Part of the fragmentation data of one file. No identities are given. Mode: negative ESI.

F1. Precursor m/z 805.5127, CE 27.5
BIG PEAKS (25-100%): 293.2128. MID-SIZE PEAKS (5-25%): 195.1388	253.0931	275.2023	294.2160. SMALL PEAKS (0-5%): 59.0126	71.0127	89.0232	101.0233	113.0235	161.0452	223.1337	256.1326	529.3031	569.4218.

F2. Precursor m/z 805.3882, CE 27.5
BIG PEAKS (25-100%): 108.0208	152.0110	805.3878. MID-SIZE PEAKS (5-25%): 109.0291	153.0182	375.2759	429.1046. SMALL PEAKS (0-5%): 59.0126	71.0127	85.0283	96.9592	99.0079	113.0237	135.0442	163.0395	185.1183	357.2647	376.2781.

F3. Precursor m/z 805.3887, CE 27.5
BIG PEAKS (25-100%): 197.1181	209.1181	397.1359. MID-SIZE PEAKS (5-25%): 59.0126	71.0127	83.0492	89.0234	96.9591	101.0235	113.0236	125.0237	169.1230	198.1214	210.1215	227.1291	235.0826	379.1256	415.1465.

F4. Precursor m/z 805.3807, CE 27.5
BIG PEAKS (25-100%): 59.0125	61.9873	71.0127	78.9579	171.1015	207.1022	209.1181	225.1129	227.1284	305.1756	307.1917	325.2029	733.3831	751.3921	769.4056	805.3704. MID-SIZE PEAKS (5-25%): 96.9591	125.0962.

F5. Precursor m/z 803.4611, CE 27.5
BIG PEAKS (25-100%): 220.1468	221.1546	236.1055	293.1765. MID-SIZE PEAKS (5-25%): 71.0127	192.1152	222.1582	237.1094	294.1794. SMALL PEAKS (0-5%): 61.9871	96.9591	177.0919	205.1233	207.1387	209.1182	211.1339	218.0946	235.1335.

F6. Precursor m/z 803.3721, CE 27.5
BIG PEAKS (25-100%): 108.0208	152.0109	803.3719. MID-SIZE PEAKS (5-25%): 109.0290	153.0185	373.2603	429.1047. SMALL PEAKS (0-5%): 61.9872	71.0126	80.9642	85.0284	96.9592	113.0237	135.0444	163.0395	185.1180	209.1178	374.2627.

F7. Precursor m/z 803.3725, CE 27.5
BIG PEAKS (25-100%): 108.0208	152.0109	803.3722. MID-SIZE PEAKS (5-25%): 109.0291	153.0185	373.2601	429.1043. SMALL PEAKS (0-5%): 71.0127	85.0285	96.9590	113.0238	135.0446	163.0395	171.1023	315.0736	374.2629	430.1099	447.1147.

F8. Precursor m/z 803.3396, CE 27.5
BIG PEAKS (25-100%): 96.9591. SMALL PEAKS (0-5%): 78.9579	79.9562.

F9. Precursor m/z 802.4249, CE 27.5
BIG PEAKS (25-100%): 61.9872. SMALL PEAKS (0-5%): 80.9640.

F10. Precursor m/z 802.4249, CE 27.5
BIG PEAKS (25-100%): 61.9872.

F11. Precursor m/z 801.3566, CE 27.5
BIG PEAKS (25-100%): 108.0207	152.0109	801.3564. MID-SIZE PEAKS (5-25%): 61.9871	109.0290	153.0185	371.2446	429.1044. SMALL PEAKS (0-5%): 59.0126	71.0127	72.9920	85.0285	96.9592	113.0231	163.0394	185.1180	341.2342	372.2475.

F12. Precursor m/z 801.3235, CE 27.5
BIG PEAKS (25-100%): 96.9591. SMALL PEAKS (0-5%): 78.9579	79.9563.

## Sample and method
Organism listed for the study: Causonis japonica
Instrument: Q Exactive
Project: Reference metabolome of Causonis japonica, several tissues, redundant spectra removed
